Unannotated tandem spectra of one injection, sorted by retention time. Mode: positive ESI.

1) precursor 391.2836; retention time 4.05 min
(148.933, 1.00), (150.040, 0.97), (166.940, 0.60), (375.133, 0.45), (151.022, 0.29), (167.894, 0.26), (279.841, 0.23), (281.048, 0.22), (384.820, 0.14), (169.004, 0.14), (332.906, 0.11), (262.956, 0.09), (309.048, 0.06), (349.197, 0.06), (130.118, 0.05), (304.122, 0.05), (190.120, 0.04)

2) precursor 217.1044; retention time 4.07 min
(200.113, 1.00), (200.843, 0.68), (173.011, 0.65), (72.891, 0.53), (176.049, 0.46), (171.834, 0.43), (158.100, 0.31), (194.778, 0.20), (159.158, 0.17), (73.917, 0.17), (130.052, 0.16), (119.993, 0.16), (82.870, 0.15), (104.979, 0.14), (100.113, 0.13), (150.083, 0.11), (88.037, 0.08), (173.950, 0.06)

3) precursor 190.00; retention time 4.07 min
(173.048, 1.00), (148.938, 0.76), (172.077, 0.32), (161.969, 0.15), (176.072, 0.11), (145.096, 0.10), (146.075, 0.09), (166.883, 0.09), (95.002, 0.08), (160.893, 0.07), (115.992, 0.06), (143.060, 0.05), (144.139, 0.05)

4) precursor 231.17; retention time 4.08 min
(85.956, 1.00), (185.169, 0.50), (212.880, 0.40), (71.960, 0.27), (131.996, 0.25), (188.972, 0.15), (189.943, 0.09), (195.217, 0.09), (117.892, 0.07)

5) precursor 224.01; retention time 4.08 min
(182.817, 1.00), (177.952, 0.68), (164.923, 0.39), (177.057, 0.34), (207.015, 0.24), (206.163, 0.22), (120.932, 0.07), (208.251, 0.06), (180.984, 0.06), (125.832, 0.06), (93.000, 0.05), (124.982, 0.05), (156.003, 0.04)

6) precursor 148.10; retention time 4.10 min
(130.100, 1.00), (102.049, 0.27), (131.051, 0.26), (104.999, 0.15), (121.126, 0.11), (93.969, 0.09), (107.127, 0.08), (135.864, 0.06), (103.990, 0.05)

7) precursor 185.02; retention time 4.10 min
(143.875, 1.00), (167.024, 0.73), (140.954, 0.40), (168.002, 0.13), (123.084, 0.10), (176.022, 0.08), (143.088, 0.06), (149.193, 0.05), (142.097, 0.05), (117.083, 0.05), (93.995, 0.05)

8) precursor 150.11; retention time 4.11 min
(131.869, 1.00), (132.919, 0.43), (123.069, 0.09), (121.978, 0.08), (88.008, 0.06), (110.096, 0.04)

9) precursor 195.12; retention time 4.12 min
(132.969, 1.00), (88.919, 0.98), (176.989, 0.47), (151.003, 0.21), (153.828, 0.19), (106.923, 0.11)

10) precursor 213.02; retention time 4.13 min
(195.141, 1.00), (166.857, 0.98), (196.031, 0.90), (171.962, 0.30), (163.157, 0.25), (170.147, 0.18), (177.127, 0.18), (194.249, 0.12), (88.044, 0.10), (161.013, 0.10), (171.038, 0.09), (138.019, 0.09), (119.035, 0.06), (185.170, 0.05), (123.095, 0.05), (90.951, 0.05), (182.187, 0.05), (81.008, 0.05)

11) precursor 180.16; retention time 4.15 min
(138.970, 1.00), (151.978, 0.53), (87.992, 0.43), (161.853, 0.37), (137.985, 0.33), (121.014, 0.21), (133.923, 0.20), (59.917, 0.17), (116.033, 0.15), (149.986, 0.12), (163.032, 0.12), (165.030, 0.10), (153.052, 0.07), (164.194, 0.07), (98.038, 0.06), (142.051, 0.06), (137.120, 0.06), (103.963, 0.04)

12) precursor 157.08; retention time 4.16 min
(138.992, 1.00), (97.073, 0.17), (140.129, 0.14), (113.007, 0.14), (97.991, 0.11), (124.873, 0.10), (128.995, 0.08), (114.000, 0.08), (74.914, 0.07), (111.142, 0.06), (82.969, 0.05), (136.173, 0.05)

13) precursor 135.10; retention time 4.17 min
(117.076, 1.00), (88.877, 0.69), (62.935, 0.34), (73.051, 0.32), (89.955, 0.11), (93.087, 0.06)

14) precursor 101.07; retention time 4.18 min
(82.905, 1.00), (73.900, 0.42), (83.988, 0.29), (55.903, 0.12), (73.048, 0.11), (54.917, 0.06)

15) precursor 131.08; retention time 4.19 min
(113.936, 1.00), (89.911, 0.97), (112.961, 0.77), (84.934, 0.70), (101.025, 0.24), (110.032, 0.24), (86.952, 0.20), (86.010, 0.09), (119.051, 0.07), (73.988, 0.04), (69.981, 0.04), (88.019, 0.04)

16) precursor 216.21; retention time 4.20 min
(174.910, 1.00), (198.100, 0.93), (169.850, 0.74), (171.164, 0.45), (198.914, 0.38), (192.883, 0.14), (171.897, 0.09), (101.033, 0.08), (100.094, 0.07), (134.011, 0.07), (99.000, 0.06), (160.115, 0.06), (180.120, 0.05), (189.116, 0.04), (104.947, 0.04)

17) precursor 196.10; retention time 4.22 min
(154.854, 1.00), (178.115, 0.59), (161.085, 0.59), (133.001, 0.54), (133.943, 0.50), (149.952, 0.40), (179.089, 0.36), (89.906, 0.27), (176.943, 0.15), (83.999, 0.13), (151.987, 0.13), (151.164, 0.12), (138.046, 0.09), (167.800, 0.08), (106.893, 0.08), (81.116, 0.08), (139.001, 0.07), (173.149, 0.07)

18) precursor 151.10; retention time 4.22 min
(88.904, 1.00), (133.006, 0.72), (109.912, 0.51), (129.980, 0.50), (107.075, 0.16), (138.817, 0.09), (134.163, 0.05)

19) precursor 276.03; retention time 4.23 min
(259.316, 1.00), (257.085, 0.71), (258.023, 0.52), (213.170, 0.50), (214.911, 0.42), (128.001, 0.40), (235.237, 0.38), (186.907, 0.34), (199.938, 0.34), (223.100, 0.28), (240.838, 0.24), (233.866, 0.23), (230.040, 0.19), (176.033, 0.18), (253.197, 0.18), (142.874, 0.17), (190.971, 0.16), (198.135, 0.15)

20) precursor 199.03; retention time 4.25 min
(96.956, 1.00), (157.933, 0.83), (82.957, 0.82), (106.963, 0.55), (121.034, 0.47), (80.943, 0.45), (68.905, 0.40), (92.956, 0.40), (110.997, 0.37), (94.910, 0.34), (181.093, 0.32), (99.974, 0.31), (114.004, 0.30), (128.033, 0.27), (78.895, 0.23), (85.920, 0.20), (71.897, 0.20), (163.102, 0.18)

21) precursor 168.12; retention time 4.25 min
(151.062, 1.00), (149.904, 0.96), (126.895, 0.52), (125.975, 0.30), (111.142, 0.14), (112.005, 0.13), (147.108, 0.10), (139.917, 0.07), (141.154, 0.05), (125.087, 0.04)

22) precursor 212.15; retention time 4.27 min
(194.992, 1.00), (193.926, 0.30), (170.905, 0.25), (166.011, 0.11), (170.027, 0.09), (167.069, 0.06), (130.061, 0.06), (167.947, 0.05)

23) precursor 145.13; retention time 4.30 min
(126.911, 1.00), (100.007, 0.97), (103.979, 0.53), (84.902, 0.35), (103.001, 0.27), (99.084, 0.23), (127.975, 0.20), (117.059, 0.18), (72.968, 0.14), (100.943, 0.11), (101.907, 0.09), (72.071, 0.07), (83.970, 0.06), (122.002, 0.06), (117.892, 0.05), (108.892, 0.05)

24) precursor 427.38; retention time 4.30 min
(268.996, 1.00), (286.975, 0.54), (128.939, 0.22), (420.948, 0.15), (418.868, 0.08), (353.885, 0.06), (301.160, 0.06), (390.855, 0.05), (337.055, 0.04)

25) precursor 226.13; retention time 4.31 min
(208.974, 1.00), (207.906, 0.19), (184.859, 0.19), (144.135, 0.05)

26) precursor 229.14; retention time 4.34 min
(211.043, 1.00), (146.933, 0.25), (116.003, 0.24), (128.967, 0.21), (193.211, 0.12), (110.999, 0.05), (212.128, 0.05), (187.990, 0.05)

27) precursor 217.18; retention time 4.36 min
(199.060, 1.00), (172.957, 0.83), (176.007, 0.50), (126.980, 0.48), (155.077, 0.46), (172.041, 0.45), (174.863, 0.36), (72.924, 0.31), (111.057, 0.29), (158.146, 0.23), (98.895, 0.19), (170.997, 0.19), (200.035, 0.17), (157.154, 0.15), (145.125, 0.12), (163.074, 0.09), (164.141, 0.08), (188.925, 0.07)

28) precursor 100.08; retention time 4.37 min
(58.959, 1.00), (82.986, 0.49), (70.947, 0.28), (58.055, 0.15), (69.024, 0.13), (82.095, 0.12), (72.045, 0.10)

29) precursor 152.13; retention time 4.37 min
(134.960, 1.00), (133.906, 0.64), (110.956, 0.54), (107.863, 0.38), (89.981, 0.16), (124.103, 0.14), (109.034, 0.14), (125.030, 0.12), (107.016, 0.09), (112.022, 0.09), (130.881, 0.08), (109.989, 0.08), (123.091, 0.07), (89.012, 0.07), (88.051, 0.07)

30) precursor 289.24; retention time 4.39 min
(247.749, 1.00), (270.861, 0.56), (243.082, 0.40), (145.022, 0.29), (194.993, 0.19), (162.907, 0.18), (230.977, 0.17), (217.164, 0.16), (236.161, 0.12), (259.149, 0.10), (274.081, 0.10), (160.196, 0.09), (156.193, 0.08), (199.248, 0.08), (272.038, 0.08), (206.948, 0.07), (253.292, 0.07), (116.999, 0.06)

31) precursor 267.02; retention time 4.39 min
(225.787, 1.00), (211.052, 0.33), (220.962, 0.26), (196.056, 0.18), (237.109, 0.13), (122.988, 0.09), (231.002, 0.08), (249.272, 0.08), (159.064, 0.07), (119.054, 0.07), (213.248, 0.05), (228.955, 0.05), (220.061, 0.05)

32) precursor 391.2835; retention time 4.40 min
(150.023, 1.00), (149.049, 0.91), (168.209, 0.52), (151.005, 0.50), (375.034, 0.44), (166.993, 0.28), (351.804, 0.25), (323.333, 0.23), (355.392, 0.21), (264.036, 0.20), (347.175, 0.20), (281.032, 0.20), (280.053, 0.18), (356.999, 0.16), (266.723, 0.16), (348.786, 0.16), (189.898, 0.16), (285.120, 0.16)

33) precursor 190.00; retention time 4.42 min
(148.833, 1.00), (172.887, 0.61), (171.995, 0.21), (166.898, 0.18), (148.085, 0.15), (144.993, 0.12), (177.808, 0.12), (143.903, 0.11), (146.075, 0.10), (181.011, 0.09), (155.900, 0.08), (130.086, 0.07), (104.895, 0.07), (131.147, 0.06), (156.974, 0.05)

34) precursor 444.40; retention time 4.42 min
(427.177, 1.00), (398.068, 0.65), (354.000, 0.35), (388.151, 0.27), (426.263, 0.26), (243.129, 0.17), (393.968, 0.14)

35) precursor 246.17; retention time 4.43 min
(229.075, 1.00), (204.911, 0.28), (228.107, 0.17), (238.219, 0.11), (201.210, 0.04)

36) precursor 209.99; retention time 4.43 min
(168.828, 1.00), (192.964, 0.61), (153.978, 0.41), (183.099, 0.33), (192.199, 0.33), (150.194, 0.17), (167.193, 0.17), (173.939, 0.17), (193.832, 0.16), (181.117, 0.15), (167.841, 0.13), (163.019, 0.12), (191.208, 0.11), (128.013, 0.10), (166.142, 0.09), (163.999, 0.09), (109.008, 0.08), (165.075, 0.08)

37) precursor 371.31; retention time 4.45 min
(258.964, 1.00), (146.908, 0.90), (128.943, 0.68), (329.880, 0.39), (353.124, 0.18), (327.893, 0.17), (241.006, 0.16), (348.934, 0.14), (353.903, 0.13), (235.161, 0.12), (306.816, 0.12), (325.033, 0.12), (335.129, 0.11), (133.060, 0.10), (354.869, 0.10), (317.697, 0.09), (342.778, 0.07), (110.883, 0.07)

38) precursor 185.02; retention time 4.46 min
(143.919, 1.00), (167.023, 0.48), (140.914, 0.37), (168.141, 0.14), (149.037, 0.09), (142.981, 0.05), (161.872, 0.04), (165.887, 0.04), (172.982, 0.04), (142.147, 0.04)

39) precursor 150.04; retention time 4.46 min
(131.885, 1.00), (133.008, 0.43), (105.851, 0.35), (128.829, 0.07), (122.017, 0.07), (105.051, 0.04)

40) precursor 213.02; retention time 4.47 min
(166.838, 1.00), (194.967, 0.75), (171.950, 0.29), (87.936, 0.19), (176.861, 0.13), (196.234, 0.10), (135.097, 0.09), (194.250, 0.09), (120.835, 0.08), (186.032, 0.07), (170.113, 0.07), (181.162, 0.07), (155.006, 0.06), (201.009, 0.05), (185.214, 0.05), (107.130, 0.05), (81.054, 0.04)

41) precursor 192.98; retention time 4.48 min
(151.867, 1.00), (174.064, 0.32), (175.072, 0.14), (119.006, 0.12), (156.067, 0.05), (116.921, 0.04)

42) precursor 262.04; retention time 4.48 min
(220.927, 1.00), (245.075, 0.41), (217.249, 0.36), (220.024, 0.31), (216.128, 0.23), (244.151, 0.17), (115.889, 0.12), (178.935, 0.10), (218.968, 0.09), (247.038, 0.08), (108.984, 0.06), (190.799, 0.04)

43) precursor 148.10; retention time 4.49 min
(129.935, 1.00), (130.901, 0.37), (119.929, 0.24), (117.987, 0.11), (85.969, 0.10), (76.925, 0.09), (102.082, 0.09), (105.047, 0.05)

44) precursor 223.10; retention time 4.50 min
(177.011, 1.00), (166.026, 0.21), (204.943, 0.10)

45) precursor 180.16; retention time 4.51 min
(161.984, 1.00), (163.040, 0.69), (152.114, 0.64), (138.142, 0.43), (139.006, 0.41), (89.994, 0.40), (164.827, 0.36), (126.051, 0.26), (97.997, 0.25), (137.084, 0.20), (121.091, 0.18), (88.004, 0.16), (133.918, 0.10), (107.052, 0.07), (122.860, 0.07), (145.141, 0.07), (126.949, 0.06), (115.946, 0.05)

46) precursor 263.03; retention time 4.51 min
(216.923, 1.00), (245.058, 0.12), (234.983, 0.10), (220.889, 0.04)

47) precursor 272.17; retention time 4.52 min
(254.137, 1.00), (236.924, 0.64), (219.176, 0.31), (255.072, 0.29), (227.070, 0.27), (230.835, 0.23), (236.287, 0.16), (173.987, 0.07), (156.150, 0.06), (258.100, 0.06), (244.069, 0.05), (188.839, 0.05), (122.919, 0.04)

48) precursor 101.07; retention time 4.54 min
(82.946, 1.00), (59.004, 0.65), (74.004, 0.20), (83.988, 0.14), (73.061, 0.10), (71.951, 0.06), (54.976, 0.05)

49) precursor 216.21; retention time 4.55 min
(174.868, 1.00), (198.944, 0.87), (171.220, 0.49), (157.003, 0.21), (171.817, 0.20), (198.058, 0.16), (142.972, 0.10), (189.071, 0.10), (158.820, 0.07), (83.891, 0.07), (185.093, 0.06), (202.257, 0.05), (132.084, 0.05), (153.865, 0.04)

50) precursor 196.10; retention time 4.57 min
(154.830, 1.00), (160.832, 0.84), (178.922, 0.35), (178.110, 0.34), (153.925, 0.19), (94.920, 0.18), (149.928, 0.17), (167.913, 0.14), (83.983, 0.12), (177.215, 0.11), (181.035, 0.11), (88.862, 0.09), (90.931, 0.08), (137.975, 0.08), (139.070, 0.08), (149.055, 0.07), (113.987, 0.06), (150.986, 0.05)

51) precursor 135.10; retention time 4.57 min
(116.975, 1.00), (106.931, 0.77), (88.921, 0.44), (73.008, 0.17), (117.934, 0.06)

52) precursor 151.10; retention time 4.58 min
(88.917, 1.00), (132.976, 0.62), (130.148, 0.50), (109.913, 0.47), (107.007, 0.14), (138.941, 0.13), (122.971, 0.05), (109.021, 0.05)

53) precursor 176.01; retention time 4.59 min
(157.942, 1.00), (129.950, 0.45), (134.881, 0.35), (155.127, 0.17), (146.078, 0.14), (133.100, 0.13), (117.853, 0.13), (167.075, 0.12), (131.156, 0.08), (120.021, 0.08), (134.151, 0.06), (115.844, 0.06), (88.924, 0.06), (144.001, 0.05), (88.063, 0.05), (140.936, 0.04), (156.958, 0.04)

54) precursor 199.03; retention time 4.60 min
(82.985, 1.00), (96.972, 0.95), (157.997, 0.83), (68.918, 0.56), (94.935, 0.55), (80.974, 0.48), (120.993, 0.47), (110.984, 0.44), (106.955, 0.40), (92.919, 0.40), (128.039, 0.32), (114.038, 0.29), (67.013, 0.25), (99.883, 0.23), (86.046, 0.23), (181.092, 0.18), (78.914, 0.18), (163.080, 0.16)

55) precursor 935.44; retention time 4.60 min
(917.479, 1.00), (834.328, 0.34), (816.430, 0.31), (891.366, 0.12), (873.451, 0.12), (828.613, 0.12), (542.036, 0.12), (893.729, 0.10)

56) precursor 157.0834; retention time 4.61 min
(138.949, 1.00), (97.060, 0.18), (140.042, 0.16), (110.922, 0.14), (112.986, 0.11), (114.019, 0.11), (144.924, 0.10), (129.040, 0.08), (114.959, 0.06)

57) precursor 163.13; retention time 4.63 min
(90.917, 1.00), (121.853, 0.94), (106.993, 0.71), (145.080, 0.67), (72.991, 0.57), (88.923, 0.42), (116.913, 0.34), (119.971, 0.23), (118.933, 0.16), (135.071, 0.15), (140.174, 0.14), (145.968, 0.12), (87.929, 0.11), (104.887, 0.09), (95.076, 0.07), (104.118, 0.07), (101.003, 0.06), (115.014, 0.06)

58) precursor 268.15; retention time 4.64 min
(223.100, 1.00), (226.923, 0.46), (249.973, 0.27), (229.825, 0.16), (226.109, 0.12), (231.907, 0.10), (177.966, 0.10), (253.159, 0.08), (224.902, 0.08), (212.133, 0.08), (221.829, 0.08), (209.197, 0.07), (211.076, 0.05), (243.862, 0.05)

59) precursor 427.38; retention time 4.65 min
(269.044, 1.00), (286.976, 0.55), (128.946, 0.15), (141.042, 0.06)

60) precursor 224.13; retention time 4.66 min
(182.890, 1.00), (177.943, 0.76), (165.058, 0.65), (206.951, 0.45), (176.950, 0.14), (201.044, 0.10), (120.997, 0.09), (92.958, 0.08), (206.031, 0.08), (152.114, 0.06), (178.932, 0.05), (209.138, 0.05), (135.150, 0.04), (214.146, 0.04)

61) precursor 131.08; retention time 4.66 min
(84.900, 1.00), (89.923, 0.89), (113.918, 0.87), (112.983, 0.71), (110.057, 0.32), (86.893, 0.28), (101.050, 0.11), (88.012, 0.09), (74.080, 0.08), (85.885, 0.07), (119.039, 0.07)

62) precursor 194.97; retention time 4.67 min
(153.850, 1.00), (177.028, 0.30), (88.886, 0.30), (132.934, 0.27), (135.018, 0.19), (138.082, 0.14), (166.124, 0.09), (179.899, 0.09), (150.933, 0.06), (166.998, 0.05), (57.982, 0.05), (176.112, 0.05), (107.123, 0.04), (153.033, 0.04)

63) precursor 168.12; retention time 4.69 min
(149.840, 1.00), (151.017, 0.92), (126.836, 0.52), (125.968, 0.25), (112.079, 0.12), (110.954, 0.06), (140.015, 0.06), (121.946, 0.05)

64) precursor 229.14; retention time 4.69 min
(211.002, 1.00), (146.891, 0.37), (128.898, 0.35), (115.954, 0.15), (193.086, 0.14), (187.883, 0.10), (151.028, 0.05)

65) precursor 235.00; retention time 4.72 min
(179.053, 1.00), (193.848, 0.55), (189.000, 0.26), (193.036, 0.16), (211.911, 0.08), (217.063, 0.07), (207.012, 0.06), (190.952, 0.04)

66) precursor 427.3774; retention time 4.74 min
(269.210, 1.00), (270.153, 0.91), (288.037, 0.48), (129.014, 0.30), (339.096, 0.27), (291.113, 0.27), (346.382, 0.23), (287.153, 0.14), (390.888, 0.13), (161.120, 0.11), (410.426, 0.10), (292.035, 0.09), (316.060, 0.09), (279.115, 0.09), (366.200, 0.08), (313.785, 0.07), (149.042, 0.05), (315.375, 0.05)

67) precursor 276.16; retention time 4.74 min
(234.917, 1.00), (234.110, 0.14), (240.860, 0.14), (259.227, 0.11), (98.983, 0.09), (267.054, 0.08), (248.181, 0.05), (230.001, 0.05), (159.001, 0.05), (164.004, 0.05), (116.152, 0.04)

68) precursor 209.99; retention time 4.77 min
(168.930, 1.00), (192.129, 0.77), (193.031, 0.47), (173.887, 0.32), (194.112, 0.21), (166.085, 0.19), (183.121, 0.18), (154.195, 0.17), (152.920, 0.11), (85.117, 0.06), (131.143, 0.05), (181.121, 0.04), (74.919, 0.04), (150.122, 0.04), (139.114, 0.04)

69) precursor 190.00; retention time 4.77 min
(148.913, 1.00), (172.860, 0.85), (172.022, 0.65), (171.129, 0.30), (166.881, 0.18), (144.091, 0.11), (161.081, 0.10), (131.056, 0.08), (86.020, 0.08), (148.024, 0.07), (134.947, 0.06), (129.039, 0.05)

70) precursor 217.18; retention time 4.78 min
(199.020, 1.00), (175.860, 0.81), (172.948, 0.79), (154.986, 0.78), (172.205, 0.58), (126.946, 0.38), (175.064, 0.36), (170.948, 0.26), (72.900, 0.26), (128.900, 0.24), (145.003, 0.23), (189.156, 0.22), (130.049, 0.13), (157.035, 0.13), (165.126, 0.12), (174.108, 0.11), (185.086, 0.10), (88.928, 0.09)

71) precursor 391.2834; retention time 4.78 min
(149.931, 1.00), (279.903, 0.64), (148.898, 0.62), (150.931, 0.37), (375.054, 0.33), (303.930, 0.28), (166.871, 0.26), (281.272, 0.24), (280.721, 0.17), (352.306, 0.17), (168.034, 0.15), (338.700, 0.12), (260.975, 0.12), (279.016, 0.11), (168.991, 0.10), (224.999, 0.09), (114.036, 0.06), (262.943, 0.06)

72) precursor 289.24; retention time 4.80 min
(271.026, 1.00), (247.949, 0.94), (243.002, 0.75), (194.866, 0.44), (144.916, 0.38), (227.129, 0.37), (155.888, 0.20), (216.775, 0.19), (215.057, 0.16), (243.897, 0.16), (182.931, 0.16), (229.260, 0.14), (119.095, 0.13), (187.229, 0.13), (144.154, 0.11), (251.029, 0.11), (154.951, 0.11), (261.124, 0.11)

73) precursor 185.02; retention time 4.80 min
(143.918, 1.00), (167.076, 0.59), (141.021, 0.26), (168.104, 0.14), (142.020, 0.06), (161.986, 0.06), (97.109, 0.05), (121.003, 0.05), (123.099, 0.05), (158.093, 0.05)

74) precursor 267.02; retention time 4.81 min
(249.063, 1.00), (165.996, 0.53), (221.079, 0.44), (225.904, 0.27), (230.956, 0.25), (211.257, 0.16), (185.182, 0.14), (222.113, 0.10), (257.304, 0.09), (179.186, 0.08), (165.089, 0.07), (225.117, 0.07), (217.162, 0.06), (223.132, 0.06), (172.890, 0.06), (233.926, 0.04)

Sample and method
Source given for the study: sea water
MS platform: TSQ Vantage (Thermo Scientific)
Material: surface seawater
Method: reverse phase LC, TSQ Vantage SRM, ESI
Setting: coastal bay, surface water
Data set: MetaboLights MTBLS293 - GNPS Metabolites from surface seawater collected in Narragansett Bay
Keywords: sea water
Accession: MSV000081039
